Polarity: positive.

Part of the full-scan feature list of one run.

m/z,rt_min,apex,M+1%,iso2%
279.092,2.15,5.8e3,-,-
300.687,2.15,5.6e3,-,-
424.694,2.15,4.0e3,44,-
450.263,2.15,7.4e3,49,-
258.182,2.15,4.3e3,-,-
461.249,2.15,3.7e3,-,-
345.249,2.15,3.6e3,-,-
247.128,2.16,6.8e3,-,-
218.974,2.16,4.3e3,-,-
431.534,2.17,1.2e4,63,-
635.803,2.17,6.1e3,69,-
646.793,2.17,3.1e3,73,-
624.811,2.17,3.0e3,26,-
128.019,2.17,1.2e4,-,-
260.482,2.17,4.5e3,-,-
70.012,2.17,4.4e3,-,-
390.213,2.17,4.0e3,37,-
236.999,2.17,3.8e3,-,-
329.200,2.18,4.3e3,36,-
408.883,2.19,5.5e3,63,-
343.125,2.19,3.2e3,31,-
349.144,2.19,3.0e3,39,-
168.024,2.19,3.1e3,-,-
201.044,2.20,1.5e4,-,-
207.110,2.20,1.0e4,11,-
98.536,2.20,6.5e3,-,-
389.237,2.20,5.3e3,-,-
543.622,2.20,3.3e3,79,-
218.151,2.20,6.4e3,-,-
89.531,2.20,4.9e3,-,-
107.542,2.20,3.5e3,-,-
236.070,2.21,4.8e3,-,-
403.563,2.21,3.0e3,-,-
334.158,2.22,8.0e3,31,-
297.170,2.22,1.8e4,33,-
482.759,2.22,7.2e3,52,-
228.100,2.22,6.1e3,-,-
446.260,2.22,3.0e3,-,-
517.263,2.23,6.9e3,25,-
256.462,2.23,2.9e3,-,-
